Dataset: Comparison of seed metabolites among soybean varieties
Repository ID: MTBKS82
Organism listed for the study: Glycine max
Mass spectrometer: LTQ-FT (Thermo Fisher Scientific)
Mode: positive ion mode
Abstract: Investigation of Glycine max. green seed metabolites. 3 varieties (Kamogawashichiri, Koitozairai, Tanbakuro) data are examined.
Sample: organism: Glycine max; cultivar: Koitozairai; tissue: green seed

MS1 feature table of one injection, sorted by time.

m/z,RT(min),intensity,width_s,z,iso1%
1140.747,38.41,8.8e2,30,-,-
378.015,38.45,2.4e3,27,-,-
714.519,38.45,2.1e3,20,-,-
756.536,38.45,1.5e3,52,-,-
1123.734,38.45,1.5e3,23,1,80
739.568,38.45,1.2e3,17,-,-
745.504,38.49,1.4e3,13,-,-
810.526,38.49,1.0e3,27,-,-
715.511,38.58,5.2e3,124,-,-
1102.578,38.58,1.2e3,89,-,-
1119.603,38.58,8.4e2,26,-,-
378.016,38.71,2.3e3,26,-,-
756.537,38.71,1.4e3,104,-,-
747.518,38.71,1.3e3,67,-,-
761.410,38.71,8.7e2,13,-,-
117.589,38.71,7.4e2,28,-,-
762.452,38.75,5.5e3,13,-,-
515.332,38.75,4.4e3,13,-,-
743.437,38.75,2.4e3,13,-,-
376.019,38.75,2.3e3,28,-,-
353.269,38.75,2.1e3,10,-,-
559.342,38.75,1.4e3,18,-,-
1124.555,38.75,1.2e3,43,-,-
1124.508,38.75,8.8e2,31,-,-
376.011,38.75,7.9e2,26,-,-
515.341,38.79,3.1e3,13,-,-
532.329,38.79,2.1e3,13,-,-
1102.537,38.79,1.3e3,75,-,-
532.361,38.79,1.2e3,13,-,-
515.349,38.79,1.1e3,13,-,-
559.854,38.79,8.0e2,18,-,-
787.605,38.84,1.5e3,33,-,-
470.357,38.84,1.4e3,69,-,-
714.528,38.84,1.3e3,36,-,-
1118.867,38.84,1.2e3,31,-,-
716.513,38.84,1.2e3,65,-,-
625.291,38.84,1.1e3,44,-,-
738.453,38.88,2.3e3,125,-,-
117.589,38.88,1.2e3,49,-,-
469.341,38.88,8.0e2,65,-,-
738.547,38.92,3.1e3,137,-,-
714.438,38.92,1.4e3,10,-,-
308.001,38.92,9.3e2,23,-,-
541.282,38.97,2.1e3,56,-,-
369.250,38.97,1.2e3,106,-,-
740.535,38.97,1.2e3,111,-,-
1142.660,39.01,1.4e3,34,-,-
1140.699,39.01,1.3e3,16,-,-
743.543,39.01,1.3e3,15,-,-
711.517,39.01,1.0e3,59,-,-
779.541,39.01,1.0e3,59,-,-
376.059,39.01,7.2e2,15,-,-
810.461,39.05,1.4e3,58,-,-
739.485,39.05,1.1e3,21,-,-
1119.870,39.05,1.1e3,31,-,-
626.280,39.10,1.5e3,68,-,-
728.523,39.14,3.4e3,154,-,-
609.294,39.14,3.4e3,159,-,-
739.474,39.14,2.1e3,109,-,-
559.342,39.14,1.1e3,49,-,-
610.270,39.14,8.3e2,13,-,-
1119.820,39.18,1.7e3,244,-,-
810.828,39.18,1.0e3,54,-,-
810.872,39.22,2.0e3,119,-,-
469.354,39.27,3.9e3,216,-,-
1123.734,39.27,1.9e3,52,-,-
235.184,39.27,1.7e3,31,-,-
739.456,39.27,1.6e3,41,-,-
380.022,39.27,1.4e3,67,-,-
717.528,39.27,1.4e3,26,-,-
610.233,39.27,1.2e3,44,-,-
738.418,39.27,9.0e2,33,-,-
1133.795,39.27,8.0e2,23,-,-
810.894,39.31,1.9e3,13,-,-
738.565,39.31,1.9e3,96,-,-
810.850,39.31,1.0e3,49,-,-
1119.553,39.31,1.0e3,18,-,-
405.197,39.31,9.6e2,136,-,-
685.516,39.31,8.1e2,23,-,-
540.926,39.31,7.5e2,39,-,-
683.464,39.35,1.9e3,99,-,-
1494.746,39.35,1.6e3,23,-,-
1119.600,39.35,9.0e2,63,-,-
738.529,39.40,4.3e3,147,-,-
738.433,39.40,2.4e3,139,-,-
810.943,39.40,1.8e3,59,2,57
787.607,39.40,1.6e3,23,-,-
236.179,39.40,7.5e2,57,-,-
712.500,39.44,2.1e3,122,-,-
1140.746,39.44,1.1e3,63,-,-
379.029,39.44,1.0e3,31,-,-
714.456,39.44,8.8e2,31,-,-
738.470,39.48,3.7e3,140,-,-
236.186,39.48,2.3e3,15,-,-
1120.649,39.48,8.6e2,23,-,-
378.006,39.48,7.3e2,36,-,-
739.533,39.53,2.4e3,73,-,-
703.510,39.53,1.8e3,140,-,-
758.560,39.53,1.6e3,23,-,-
1118.855,39.53,1.3e3,42,-,-
1133.669,39.53,8.6e2,15,-,-
810.895,39.57,1.4e3,37,-,-
688.500,39.57,1.1e3,26,-,-
1123.765,39.57,8.5e2,15,-,-
551.352,39.61,2.4e3,69,-,-
1120.756,39.61,1.7e3,131,-,-
1139.699,39.61,1.7e3,67,-,-
1123.592,39.61,1.4e3,58,-,-
607.266,39.65,1.2e3,55,-,-
610.309,39.65,7.8e2,73,-,-
739.551,39.69,1.7e3,34,-,-
376.053,39.69,9.4e2,31,-,-
685.515,39.69,7.4e2,27,-,-
590.330,39.74,2.4e3,18,-,-
369.245,39.74,1.4e3,73,-,-
1140.706,39.74,1.3e3,50,-,-
700.491,39.74,1.1e3,21,-,-
573.316,39.78,1.4e3,19,-,-
188.017,39.78,1.2e3,133,-,-
714.541,39.78,1.1e3,27,-,-
610.266,39.78,1.0e3,61,-,-
1132.606,39.78,8.5e2,14,-,-
555.274,39.78,7.4e2,11,-,-
1101.644,39.83,1.7e3,17,-,-
1132.705,39.83,1.6e3,40,1,88
573.281,39.83,1.5e3,29,-,-
739.436,39.83,1.2e3,125,-,-
1123.825,39.83,1.2e3,18,-,-
811.394,39.83,9.5e2,61,-,-
378.007,39.83,7.8e2,30,-,-
573.270,39.83,7.3e2,22,-,-
379.039,39.87,3.6e3,50,-,-
470.358,39.92,1.5e3,45,-,-
1123.762,39.92,9.0e2,11,1,93
376.053,39.92,8.2e2,38,-,-
810.326,39.97,1.3e3,61,-,-
810.349,39.97,1.2e3,27,-,-
625.250,39.97,1.1e3,82,-,-
379.030,39.97,9.6e2,66,-,-
738.587,39.97,9.0e2,45,-,-
1118.775,40.01,2.9e3,22,-,-
433.235,40.01,2.1e3,30,-,-
711.517,40.01,1.1e3,17,-,-
695.465,40.01,1.1e3,27,-,-
391.287,40.01,9.5e2,38,-,-
1124.740,40.06,1.3e3,107,-,-
1132.650,40.06,9.3e2,27,-,-
1140.565,40.06,8.8e2,25,-,-
405.449,40.06,8.2e2,22,-,-
540.947,40.10,3.9e3,77,-,-
376.019,40.10,2.4e3,51,-,-
756.576,40.10,1.8e3,207,-,-
1124.593,40.10,1.1e3,110,-,-
378.016,40.15,2.3e3,68,-,-
1104.705,40.15,1.6e3,81,-,-
609.229,40.15,1.5e3,69,1,50
810.874,40.15,1.4e3,40,-,-
1119.554,40.15,9.8e2,35,-,-
1123.710,40.19,3.0e3,61,1,78
266.233,40.19,1.4e3,26,-,-
739.475,40.19,1.4e3,32,-,-
688.500,40.19,1.1e3,27,-,-
747.518,40.19,1.0e3,27,-,-
379.038,40.24,3.3e3,24,-,-
609.242,40.24,1.2e3,104,-,-
236.184,40.28,3.3e3,56,-,-
376.048,40.28,1.6e3,222,-,-
1123.551,40.28,1.4e3,44,-,-
1119.819,40.28,1.4e3,90,-,-
380.023,40.28,1.2e3,128,-,-
779.542,40.28,1.2e3,18,-,-
1101.828,40.28,1.1e3,69,-,-
540.612,40.32,4.1e3,139,-,-
378.015,40.32,2.2e3,18,-,-
1123.592,40.32,1.2e3,52,-,-
469.337,40.32,8.2e2,34,-,-
551.352,40.37,2.3e3,13,2,73
249.206,40.41,1.2e3,64,-,-
308.001,40.41,1.1e3,21,-,-
711.460,40.41,1.1e3,94,-,-
727.511,40.45,1.3e3,71,-,-
714.543,40.45,8.2e2,18,-,-
380.038,40.50,1.8e3,36,-,-
1102.790,40.50,1.5e3,100,-,-
796.549,40.50,1.3e3,38,-,-
810.852,40.50,1.3e3,31,-,-
1132.703,40.50,1.1e3,21,-,-
117.589,40.50,7.5e2,31,-,-
380.014,40.50,7.2e2,26,-,-
1140.617,40.54,1.6e3,21,-,-
755.566,40.54,1.4e3,29,-,-
1123.735,40.54,1.4e3,32,-,-
1102.580,40.54,1.2e3,42,-,-
740.526,40.54,9.9e2,21,-,-
378.051,40.59,1.4e3,27,-,-
756.474,40.59,1.0e3,21,-,-
376.019,40.63,2.2e3,17,-,-
710.450,40.63,9.3e2,76,-,-
1139.567,40.67,1.5e3,133,-,-
762.529,40.67,1.4e3,50,-,-
685.433,40.67,8.0e2,26,-,-
260.165,40.71,3.1e3,9,-,-
1142.659,40.71,1.1e3,23,-,-
1133.708,40.75,1.5e3,65,-,-
1119.556,40.75,1.3e3,42,-,-
1140.747,40.75,1.1e3,36,-,-
1124.511,40.75,9.5e2,93,-,-
742.539,40.79,2.7e3,17,-,-
1120.693,40.79,2.0e3,60,-,-
810.394,40.79,1.7e3,106,2,73
1123.823,40.79,1.1e3,41,-,-
377.034,40.79,8.7e2,19,-,-
499.292,40.79,8.3e2,11,-,-
235.169,40.79,8.0e2,49,-,-
117.590,40.79,7.2e2,11,-,-
260.667,40.82,4.0e3,17,-,-
520.387,40.82,3.4e3,24,1,44
1230.829,40.82,3.2e3,15,-,-
541.281,40.82,2.6e3,23,-,-
293.211,40.82,2.2e3,15,-,-
499.309,40.82,2.0e3,11,-,-
173.447,40.82,1.6e3,13,-,-
1118.597,40.82,1.3e3,140,-,-
173.442,40.82,1.2e3,9,-,-
520.403,40.82,1.2e3,13,-,-
520.365,40.86,6.3e3,24,-,-
520.372,40.86,6.1e3,22,1,28
1141.659,40.86,4.2e3,244,-,-
379.038,40.86,3.7e3,70,1,35
520.273,40.86,2.8e3,17,-,-
260.157,40.86,2.8e3,21,2,34
173.445,40.86,2.6e3,13,-,-
1039.741,40.86,1.7e3,13,-,-
517.318,40.86,1.3e3,13,-,-
738.484,40.86,1.2e3,13,-,-
520.428,40.86,9.5e2,17,-,-
260.159,40.89,3.4e3,21,2,28
260.175,40.89,3.1e3,19,2,47
1039.602,40.89,2.4e3,10,-,-
973.628,40.89,2.4e3,10,-,-
1128.614,40.89,2.3e3,17,1,83
378.016,40.89,2.0e3,41,-,-
260.675,40.89,1.4e3,15,-,-
1132.790,40.89,1.3e3,82,-,-
173.448,40.89,1.2e3,15,-,-
520.380,40.93,4.6e3,21,1,32
521.372,40.93,4.6e3,21,-,-
260.177,40.93,3.1e3,21,2,46
520.395,40.93,2.3e3,17,-,-
520.264,40.93,2.2e3,19,-,-
1139.700,40.93,2.1e3,87,-,-
1039.528,40.93,2.1e3,8,-,-
173.444,40.93,1.9e3,15,-,-
1132.706,40.93,1.6e3,22,-,-
1139.743,40.93,1.5e3,81,-,-
1140.569,40.93,1.5e3,29,-,-
454.301,40.93,1.3e3,13,-,-
260.152,40.93,1.2e3,15,-,-
173.441,40.93,1.2e3,19,-,-
1120.789,40.93,1.1e3,17,-,-
1103.673,40.93,1.1e3,41,-,-
625.290,40.93,1.1e3,82,-,-
739.474,40.93,1.0e3,17,-,-
379.027,40.93,9.3e2,13,-,-
260.161,40.96,3.1e3,19,-,-
1204.812,40.96,2.6e3,15,-,-
377.041,40.96,2.6e3,43,-,-
260.179,40.96,2.1e3,17,-,-
1118.646,40.96,1.8e3,25,-,-
1039.699,40.96,1.5e3,19,-,-
610.259,40.96,1.4e3,41,-,-
173.448,41.00,1.8e3,10,-,-
714.473,41.00,9.4e2,19,-,-
650.439,41.03,2.3e3,49,-,-
609.268,41.03,1.5e3,19,-,-
1140.743,41.03,1.3e3,45,-,-
607.265,41.03,1.0e3,24,-,-
611.288,41.07,1.3e3,14,-,-
1102.609,41.07,1.2e3,23,-,-
1139.614,41.11,2.2e3,177,-,-
1140.706,41.11,1.8e3,12,-,-
378.030,41.11,1.7e3,33,-,-
1102.637,41.11,1.2e3,11,-,-
541.281,41.14,2.3e3,47,-,-
480.308,41.18,2.7e3,12,-,-
738.453,41.18,1.1e3,39,-,-
405.203,41.18,7.3e2,13,-,-
376.019,41.23,1.9e3,37,-,-
1101.829,41.23,1.0e3,60,-,-
756.514,41.27,1.2e3,76,-,-
755.451,41.27,1.2e3,24,-,-
810.963,41.27,1.1e3,40,-,-
1124.597,41.27,1.1e3,29,-,-
811.370,41.27,9.7e2,71,-,-
189.015,41.27,8.5e2,51,-,-
609.294,41.31,3.6e3,150,-,-
712.464,41.36,9.8e2,38,-,-
405.197,41.36,9.8e2,32,-,-
1118.777,41.40,3.4e3,73,-,-
728.523,41.40,3.3e3,114,1,35
811.920,41.40,2.4e3,31,-,-
1124.712,41.40,2.1e3,62,-,-
1123.593,41.40,1.8e3,88,-,-
1119.816,41.40,1.3e3,27,-,-
1147.759,41.40,1.1e3,54,-,-
711.519,41.40,1.0e3,19,-,-
738.550,41.40,9.1e2,39,-,-
517.337,41.45,3.6e3,16,-,-
534.364,41.45,3.6e3,11,-,-
601.425,41.45,1.4e3,51,-,-
470.357,41.45,1.3e3,27,-,-
710.450,41.45,8.3e2,29,-,-
1119.554,41.45,7.7e2,13,-,-
378.016,41.49,2.2e3,30,-,-
727.510,41.49,1.4e3,67,-,-
1124.741,41.49,1.2e3,43,-,-
1103.653,41.49,1.1e3,13,-,-
810.326,41.49,1.1e3,19,-,-
188.017,41.49,1.1e3,41,-,-
378.039,41.54,3.1e3,16,-,-
604.370,41.54,1.4e3,24,-,-
626.280,41.54,1.4e3,11,-,-
702.475,41.54,8.2e2,30,-,-
859.534,41.58,3.5e3,158,-,-
620.393,41.58,2.3e3,41,-,-
1124.512,41.58,1.5e3,41,-,-
382.029,41.58,1.1e3,14,-,-
711.481,41.63,1.2e3,39,-,-
810.852,41.63,7.9e2,24,-,-
755.567,41.68,2.4e3,40,-,-
603.366,41.68,2.0e3,55,-,-
703.511,41.68,1.9e3,72,1,53
1494.718,41.68,1.6e3,44,-,-
609.242,41.68,1.3e3,53,-,-
810.895,41.72,1.3e3,38,-,-
559.342,41.72,1.0e3,41,2,56
1132.833,41.72,1.0e3,53,-,-
1119.601,41.72,1.0e3,21,-,-
811.442,41.72,8.0e2,24,-,-
117.589,41.72,7.5e2,14,-,-
509.287,41.77,4.6e3,22,-,-
378.015,41.77,2.2e3,28,-,-
683.464,41.77,1.5e3,80,-,-
304.641,41.77,1.4e3,50,-,-
1132.658,41.81,1.2e3,55,-,-
782.570,41.81,1.1e3,53,-,-
378.038,41.86,3.6e3,13,1,25
756.575,41.86,1.7e3,43,-,-
710.484,41.90,3.9e3,183,-,-
376.048,41.90,1.3e3,121,-,-
711.517,41.90,1.2e3,16,-,-
709.500,41.90,1.1e3,74,-,-
1120.787,41.90,9.2e2,19,-,-
378.005,41.90,7.7e2,53,-,-
376.019,41.95,2.5e3,64,-,-
380.022,41.95,1.5e3,94,-,-
810.827,41.95,9.8e2,64,-,-
573.494,41.95,9.6e2,16,-,-
745.427,41.95,9.1e2,20,-,-
236.179,41.95,8.5e2,48,-,-
726.508,41.99,2.5e3,85,-,-
304.634,41.99,1.5e3,99,-,-
745.541,41.99,1.5e3,85,-,-
687.522,41.99,1.2e3,37,-,-
117.589,41.99,9.0e2,17,-,-
599.409,42.03,5.3e3,25,1,34
810.394,42.03,1.3e3,67,-,-
711.476,42.03,1.0e3,31,-,-
1102.835,42.03,8.0e2,42,-,-
1118.857,42.11,1.3e3,80,-,-
470.358,42.11,1.1e3,63,-,-
379.030,42.11,9.8e2,144,-,-
308.001,42.11,9.4e2,52,-,-
686.520,42.15,2.7e3,53,-,-
521.354,42.19,4.9e3,31,-,-
260.165,42.19,3.4e3,21,2,47
745.487,42.19,2.2e3,70,-,-
260.168,42.19,1.9e3,26,2,52
783.574,42.19,1.3e3,31,-,-
521.305,42.19,1.2e3,36,-,-
711.533,42.19,9.5e2,16,-,-
376.012,42.19,8.7e2,32,-,-
520.360,42.22,4.5e3,26,-,-
521.363,42.22,4.3e3,21,-,-
378.039,42.22,3.7e3,29,-,-
520.369,42.22,2.7e3,26,-,-
260.170,42.22,1.8e3,16,-,-
1204.806,42.22,1.4e3,14,-,-
520.387,42.22,1.2e3,24,-,-
249.206,42.22,1.1e3,35,-,-
378.015,42.26,2.8e3,21,-,-
1264.836,42.26,1.7e3,14,-,-
520.280,42.26,1.1e3,14,-,-
260.175,42.26,1.1e3,19,-,-
260.157,42.26,9.9e2,16,-,-
260.159,42.26,9.1e2,21,-,-
1119.862,42.26,8.0e2,24,-,-
266.232,42.30,1.3e3,58,-,-
1123.760,42.30,1.3e3,81,-,-
1140.573,42.30,1.1e3,50,-,-
